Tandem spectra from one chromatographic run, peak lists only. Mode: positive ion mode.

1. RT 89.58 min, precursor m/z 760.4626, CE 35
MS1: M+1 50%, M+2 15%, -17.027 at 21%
743.2651 999
639.3508 94
655.3439 54
373.1925 33
461.2528 28
353.3939 26
699.5173 25
417.1479 24
264.8696 24
427.2925 23
311.2104 21

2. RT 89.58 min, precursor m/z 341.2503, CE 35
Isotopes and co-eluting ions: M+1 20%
323.3055 999
305.2538 50
247.3066 47
299.2936 27
173.0687 26
143.0060 23
223.2394 21
197.0496 21

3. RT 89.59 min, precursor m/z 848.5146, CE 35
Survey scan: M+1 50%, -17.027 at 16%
831.3328 999
832.2198 720
727.4332 175
728.3532 96
417.0759 92
832.8242 86
373.3083 65
374.2592 53
742.9735 44
638.5464 44
551.3314 41
637.3067 38
312.2199 34
490.1467 32
623.6029 28
700.4816 26
311.2239 23
401.0949 23

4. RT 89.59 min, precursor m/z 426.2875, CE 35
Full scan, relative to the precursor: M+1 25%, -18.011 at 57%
408.2466 999
409.2126 897
316.9570 346
281.1870 282
367.2468 270
366.2081 231
324.9910 221
365.1538 139
331.3862 139
338.2206 119
138.9937 117
254.2237 111

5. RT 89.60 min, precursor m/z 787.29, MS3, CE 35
683.2504 999
385.4118 500
417.1118 440
373.1197 372
269.3526 366
315.1874 300
239.1468 272
577.2194 264
357.5515 249
654.7803 242
329.2675 234
699.0155 220
681.3317 193
505.1077 148
325.4131 134
307.8639 126
313.0914 125
566.7948 125

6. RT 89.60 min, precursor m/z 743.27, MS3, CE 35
639.2884 999
699.4377 469
655.1760 426
271.3022 304
315.2489 290
637.3323 89
478.8548 82

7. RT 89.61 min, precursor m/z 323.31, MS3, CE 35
305.2302 999
183.0587 560
168.9823 380
247.3204 310
295.1525 305
197.1562 199
165.0895 105
277.2371 98
245.3463 94
153.0444 79
225.2829 77
155.0983 77
286.9259 62
170.7936 56
167.0647 55
108.9874 54
135.2571 54
281.2641 47

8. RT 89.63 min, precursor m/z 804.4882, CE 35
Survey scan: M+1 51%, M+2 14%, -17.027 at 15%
787.3892 999
683.3668 208
373.3375 63
786.7388 57
699.4002 46
743.2438 31
313.0319 30
401.0977 27
593.2318 26
523.4951 25
639.2687 22
251.1998 22
549.0631 21

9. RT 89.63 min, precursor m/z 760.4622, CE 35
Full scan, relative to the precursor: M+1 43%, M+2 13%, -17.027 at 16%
743.2762 999
639.2786 67
417.1194 43
373.2993 36
549.2277 35
593.2840 34
655.1815 28

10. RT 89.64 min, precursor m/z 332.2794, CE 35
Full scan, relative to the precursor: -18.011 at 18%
315.0544 999
314.2908 922
279.3384 822
169.0021 390
239.2399 216
197.0999 207
254.9271 188
273.3438 117
297.2279 85
225.2309 54
232.1339 45
283.2186 45
142.9185 42
228.0691 40
141.1267 40
115.0198 32
301.2371 27

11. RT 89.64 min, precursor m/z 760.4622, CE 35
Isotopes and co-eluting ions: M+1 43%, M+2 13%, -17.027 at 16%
744.3309 999
743.3441 778
639.4243 100
640.2524 98
638.4695 95
417.2059 93
655.4558 71
419.1906 71
374.3609 63
700.3940 56
373.0519 44
255.2186 35
612.4937 34
353.2110 33
326.0411 33
251.0669 32
225.1543 31
270.8967 30

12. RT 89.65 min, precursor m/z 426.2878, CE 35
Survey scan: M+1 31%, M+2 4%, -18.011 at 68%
408.4397 999
407.8376 581
390.8798 389
263.1475 313
409.3515 265
364.9051 241
337.2399 192
281.3109 185
376.9239 181
222.8985 114
325.2414 100
135.1042 98
285.1403 92
385.9754 72
338.3068 66
171.0446 60
384.8607 57
410.2870 57

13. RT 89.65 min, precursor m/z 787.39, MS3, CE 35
683.4028 999
373.2597 833
611.2711 469
353.2079 278
401.2619 254
362.5475 247
743.0396 209
329.0767 182
507.2319 169
549.1399 129
275.1556 127
637.3713 122
383.4230 120
769.4023 119
680.8414 110
445.3292 107
595.0859 106
484.8207 91

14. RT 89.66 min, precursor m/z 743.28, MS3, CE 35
373.1995 999
639.4332 657
396.9166 623
417.0405 592
637.2598 527
224.9940 457
655.4186 440
549.2402 404
255.1373 369
323.1986 359
463.5305 359
309.0939 345
383.4421 323
459.5699 290
725.3608 269
419.5767 220
359.4997 163
567.5568 161

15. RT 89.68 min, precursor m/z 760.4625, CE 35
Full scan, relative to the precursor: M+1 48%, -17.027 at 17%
744.3425 999
743.4969 816
640.3771 118
639.4468 100
700.3522 53
726.3762 50
416.9014 45
374.2552 32
643.6055 30
637.1943 27
313.1811 23
426.9385 23
418.0581 23
373.2695 21

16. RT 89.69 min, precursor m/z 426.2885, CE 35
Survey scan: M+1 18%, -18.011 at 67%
408.2008 999
133.1173 123
339.2227 114
389.9666 105
216.9908 101
391.1779 87
281.0182 85
385.0623 64
380.3195 61
229.9047 52
409.1728 52
332.2206 47
359.3157 44
173.9545 43
311.0509 42
161.1816 40
395.4662 40
356.8220 40

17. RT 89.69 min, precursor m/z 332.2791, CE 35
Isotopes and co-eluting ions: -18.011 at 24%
279.3456 999
315.1673 908
227.1313 286
286.0805 232
323.1811 180
239.0792 134
260.2666 120
252.7518 105
301.3702 104
110.9821 93
202.8541 86
313.3505 78
297.8442 63
283.3344 57
194.7648 55
233.9075 54
296.9403 54
155.1055 48

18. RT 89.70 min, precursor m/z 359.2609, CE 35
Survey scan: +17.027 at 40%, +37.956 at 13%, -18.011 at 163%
341.2741 999
251.2538 209
265.2131 84
247.3082 68
187.0007 30
315.1269 29

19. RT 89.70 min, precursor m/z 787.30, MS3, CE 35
683.3779 999
463.2296 531
373.2914 320
681.2398 202
355.4340 198
271.2015 179
251.1783 143
416.9736 143
587.5867 130
743.5466 118
353.3056 111
327.2663 104
256.9719 88
329.0014 86
526.9202 82
551.2555 81
401.4263 79
593.5817 73

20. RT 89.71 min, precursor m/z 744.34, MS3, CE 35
639.9992 999
523.4472 926
656.3387 841
550.1841 404
225.1640 394
372.6448 347
417.0566 292
594.4405 254
654.8982 246
596.3593 226
356.3483 220
374.3165 184
312.4928 146
640.6576 146
700.4462 133
314.2823 120
420.2692 107
535.0669 107

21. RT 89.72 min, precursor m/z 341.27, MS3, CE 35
172.9281 999
232.9940 831
220.9988 802
323.2649 694
251.5039 678
159.2775 649
132.9415 557
229.3814 279
185.0493 278
217.3083 248
225.2582 191

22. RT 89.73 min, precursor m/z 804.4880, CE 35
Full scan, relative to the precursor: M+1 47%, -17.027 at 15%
787.2502 999
788.3823 656
683.3804 97
684.4056 88
373.2859 77
313.1628 46
699.3995 38
743.3044 36
768.9981 30
329.1641 28
264.9868 28
309.0386 27
417.0825 26
770.1550 26
399.2598 23
639.1474 21

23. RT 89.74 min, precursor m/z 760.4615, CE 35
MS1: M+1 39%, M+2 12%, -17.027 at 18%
744.4218 999
743.3267 254
640.2885 90
639.0497 76
373.3525 46
417.0556 45
700.2197 39
417.9445 34
637.7576 34
353.0905 33
656.3864 25
224.9277 24
269.2515 23
655.2496 20

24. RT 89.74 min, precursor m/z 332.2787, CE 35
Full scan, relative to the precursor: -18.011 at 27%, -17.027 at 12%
279.2847 999
314.0852 715
315.1167 581
289.3256 119
251.1727 106
311.6637 78
229.1986 69
239.2824 67
125.0251 65
300.1573 64
211.1455 60
297.2039 53
197.8542 51
301.3733 47
155.1319 42
175.0542 28

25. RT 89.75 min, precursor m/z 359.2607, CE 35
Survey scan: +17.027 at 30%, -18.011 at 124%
341.2536 999
251.2632 284
265.2446 161
247.2245 35
315.1965 30
253.2058 20

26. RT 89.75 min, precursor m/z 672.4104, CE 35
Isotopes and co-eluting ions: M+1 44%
655.3055 999
551.2680 116
373.3028 53
653.9343 34
567.3358 34
353.1575 31
417.0485 26
249.2262 22

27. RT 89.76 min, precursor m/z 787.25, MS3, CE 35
610.7122 999
639.5325 725
308.8062 638
743.4330 514
507.3853 475
757.4135 336
683.5301 278
372.9974 265

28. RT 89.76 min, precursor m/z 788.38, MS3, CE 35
684.5341 999
373.3807 608
683.3150 494
639.1253 423
313.2833 407
374.2711 368
463.1660 244
417.4219 242
298.1328 181
637.3616 171
249.1602 170
593.4261 160
225.2020 143
595.5324 138
427.4921 138
353.3254 127
655.3486 121
255.2506 112

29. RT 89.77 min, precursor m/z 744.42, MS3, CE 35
373.9628 999
701.2767 903
251.3029 830
640.2877 661
418.9236 562
403.0902 492
279.9565 488
700.2523 398
500.4831 303
656.1387 294
388.2823 246

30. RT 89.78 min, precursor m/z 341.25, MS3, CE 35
323.4106 999
251.3028 905
187.0319 545
247.0324 256
233.0514 228
163.2731 227
165.1197 154
144.9854 145
137.0287 103
159.0802 91
127.1349 66
120.9464 64
172.9674 64
282.8159 47
205.5092 43
200.7710 43
109.2905 39

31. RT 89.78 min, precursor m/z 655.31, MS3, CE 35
551.3224 999
268.8374 143
313.3123 128
249.2765 111
373.3552 98
403.1724 80
329.5388 55
224.9945 50
221.0569 41
474.5070 39
637.2618 38
611.5671 37
566.9186 34
235.0009 23
251.1304 21

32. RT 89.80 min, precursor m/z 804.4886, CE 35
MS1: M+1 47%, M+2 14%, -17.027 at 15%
787.3323 999
788.4251 469
683.3243 155
373.3495 87
684.2667 81
309.0598 68
743.4188 41
417.1118 32
744.3713 31
313.2458 27
700.2878 26
353.2452 26
681.2441 26
769.3635 25
548.7995 21

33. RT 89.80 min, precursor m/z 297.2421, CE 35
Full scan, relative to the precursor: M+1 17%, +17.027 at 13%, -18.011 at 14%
279.1715 999
239.0851 189
237.2014 66
221.0836 44
197.1911 41
261.2038 36
225.2414 36
203.2089 36
243.1754 25
211.1450 25
183.0913 24
251.1209 22
256.9763 20

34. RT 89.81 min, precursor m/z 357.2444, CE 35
341.2428 999
251.1745 337
247.2264 41
323.1993 40
315.0497 39
310.2128 38
143.0795 32
187.1424 30
197.0331 30
239.0176 24
342.1610 23
296.1660 22

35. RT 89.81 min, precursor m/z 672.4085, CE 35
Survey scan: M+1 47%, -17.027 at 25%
655.3876 999
551.3163 136
654.6971 126
373.2618 47
653.8403 41
549.4200 36
507.1116 31
265.1884 23

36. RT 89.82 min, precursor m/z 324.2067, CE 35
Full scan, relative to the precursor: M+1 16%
268.2385 999
212.1147 26

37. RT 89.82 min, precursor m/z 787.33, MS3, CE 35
743.3895 999
507.4432 419
579.1362 401
355.2133 374
768.8897 214
751.2507 105

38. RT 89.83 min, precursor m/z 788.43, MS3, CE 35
353.6071 999
267.2136 878
684.1409 818
445.3426 500
307.2153 482
373.2747 436
417.6304 390
396.8524 386
374.6708 378
551.2879 349
548.9771 341
595.1219 338
254.7321 337
315.0198 335
683.3010 334
700.2698 311
226.7125 310
611.7053 310

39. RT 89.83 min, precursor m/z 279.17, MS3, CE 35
261.2664 999
221.1890 852
203.2148 414
169.0391 383
243.1891 373
237.2620 284
109.0660 243
183.1405 178
81.0031 167
94.9006 147
178.8759 137
123.0254 132
209.5511 128
132.8848 126
161.2219 126
163.2150 124
137.1082 116
165.3473 106

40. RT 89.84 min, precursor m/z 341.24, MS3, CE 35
323.2613 999
233.1969 719
247.1887 640
159.1262 479
163.0960 440
313.1953 332
251.2123 314
273.1569 260
235.3183 244
205.1395 221
293.5202 200
144.6535 185
245.2878 155
231.2211 138
295.2079 138
109.1165 116
107.1456 94
134.8096 89

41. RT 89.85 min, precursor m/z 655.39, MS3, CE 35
551.2583 999
373.2451 226
225.1657 222
567.0896 202
636.9385 201
249.2971 165
311.1648 130
401.0292 114
354.8190 110
507.3729 110
447.3676 102
358.8647 100
223.1555 84
463.3160 72
548.9515 71
308.8688 71
611.5653 65
417.0266 50

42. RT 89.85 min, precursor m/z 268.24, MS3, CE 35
212.0409 999
252.1921 46

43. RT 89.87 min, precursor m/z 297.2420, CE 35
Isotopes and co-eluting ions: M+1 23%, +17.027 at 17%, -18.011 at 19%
279.1845 999
239.1717 282
237.2670 62
261.2231 40
197.0091 37
257.1859 35
221.1236 32
251.2878 32
203.2359 28
225.0359 24
211.1245 24
255.1058 21

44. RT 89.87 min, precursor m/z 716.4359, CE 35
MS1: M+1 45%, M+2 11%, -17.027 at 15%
699.3290 999
595.3428 132
611.3398 59
373.3404 58
698.0733 29
417.1735 26

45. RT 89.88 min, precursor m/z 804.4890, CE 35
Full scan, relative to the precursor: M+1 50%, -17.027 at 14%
787.3421 999
788.3517 461
683.1931 143
699.4689 50
684.2858 41
417.0539 40
373.2015 35
397.3443 30
744.2872 29
743.4435 28
374.3531 24
505.0609 23
357.1697 21
567.5451 21

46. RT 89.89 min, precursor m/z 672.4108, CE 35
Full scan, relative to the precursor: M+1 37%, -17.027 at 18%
655.2469 999
551.2682 139
611.4042 32
505.0562 27
373.1179 24

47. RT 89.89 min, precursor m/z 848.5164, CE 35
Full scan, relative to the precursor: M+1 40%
831.4997 999
830.8411 322
373.3785 163
727.2885 162
787.2148 137
743.3358 76
313.0571 72
637.2215 61
419.3843 50
309.0913 49
397.0460 47
519.3405 40
725.3727 38
307.2674 35
329.2260 35
611.6669 34
812.1978 32
534.9169 29

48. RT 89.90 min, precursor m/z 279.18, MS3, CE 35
261.1695 999
183.1833 610
203.1562 519
124.9142 407
221.2833 307
169.1574 247
163.1358 238
161.2015 234
262.1226 210
189.2663 168
94.8747 160
159.2239 144
100.7331 128
243.3177 122
147.0885 107
97.0575 93
137.3355 70
104.9538 60

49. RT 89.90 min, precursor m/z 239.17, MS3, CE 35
203.2216 999
193.3426 371
179.1538 350
221.3009 234
164.9717 218
119.0786 187

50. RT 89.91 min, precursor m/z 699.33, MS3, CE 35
595.3483 999
373.2466 266
655.0524 257
417.0036 149
216.6579 134
359.1714 108
225.3678 107
507.4788 82
415.0922 75
447.0203 75
593.4256 75
551.4775 70
573.1461 70
491.2795 59
356.7792 43
269.2038 43

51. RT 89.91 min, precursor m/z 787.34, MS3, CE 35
393.2961 999
743.2495 919
490.1880 679
373.4384 678
505.1005 573
253.0813 556
323.1700 531
419.4078 417
416.9955 327
683.6199 324
586.9022 262
491.3939 221
401.4216 143

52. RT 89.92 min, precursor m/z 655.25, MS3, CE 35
551.4562 999
225.3069 424
507.2303 212
373.2781 175
279.2531 131
250.9043 130
269.2261 116
313.3266 114
550.7461 113
329.0197 107
334.2155 101
567.3091 99
548.8971 99
611.2469 98
463.3149 96
357.2156 89
390.5295 88
523.4880 75

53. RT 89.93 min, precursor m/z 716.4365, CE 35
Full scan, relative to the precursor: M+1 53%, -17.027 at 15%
699.3151 999
595.2375 100
417.2241 61
611.1594 46
265.0974 33
359.0935 20

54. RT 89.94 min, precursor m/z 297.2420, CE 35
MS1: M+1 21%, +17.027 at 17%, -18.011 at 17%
279.1604 999
239.0906 212
221.1121 64
237.0640 60
261.2668 51
197.1302 44
255.1912 37
182.9467 29
169.1025 29
257.1503 28
280.1631 25
211.0135 21

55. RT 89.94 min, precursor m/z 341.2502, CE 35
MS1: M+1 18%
323.2868 999
247.2675 58
305.3687 40
187.0288 33
173.0486 32
299.2570 31
143.1213 26

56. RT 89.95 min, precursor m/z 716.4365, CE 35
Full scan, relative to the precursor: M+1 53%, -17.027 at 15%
699.3250 999
700.2758 499
595.1509 66
596.2848 55
508.2101 30
373.4608 27
612.3204 26
417.1658 22
353.2102 21

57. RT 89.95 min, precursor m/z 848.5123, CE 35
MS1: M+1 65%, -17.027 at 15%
831.4407 999
373.0016 146
727.3001 102
379.3964 84
266.7371 73
801.2411 67
549.3319 48
725.3985 47
805.5616 46
353.1432 40
787.2443 36
416.9215 35
718.1287 27
622.9112 24
402.9249 21

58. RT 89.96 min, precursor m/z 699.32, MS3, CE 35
373.2224 999
595.2265 996
417.2136 352
445.2939 319
549.2100 226
265.1877 194
224.9890 154
251.2653 128
680.3580 122
343.1367 117
321.2556 108
315.0493 97
264.5147 97
533.7197 94
611.0513 85
353.0429 83
375.0217 76
299.0712 73

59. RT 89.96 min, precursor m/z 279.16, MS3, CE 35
261.2990 999
169.1362 298
119.0866 293
237.2749 276
207.0812 218
243.1240 206
251.2629 202
184.9624 171
174.8279 171
218.9540 161
233.1872 156
114.9908 149
165.3032 140
189.1389 136
177.2086 135
159.0072 130
203.3697 130
109.1894 127

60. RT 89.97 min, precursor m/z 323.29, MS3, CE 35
168.9623 999
305.2400 811
183.0938 570
247.4010 519
245.3633 328
277.0722 309
295.2789 182
239.2844 175
197.1747 173
287.0998 142
203.1914 79
156.9333 79
285.2721 76
171.1752 68
229.3062 64
139.0150 62
172.5210 62
135.3158 53

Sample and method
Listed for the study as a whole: food metagenome, blank sample
MS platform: LTQ-FT (Thermo Fisher Scientific)
Sample: food: Yogurt; organism: food metagenome
Title: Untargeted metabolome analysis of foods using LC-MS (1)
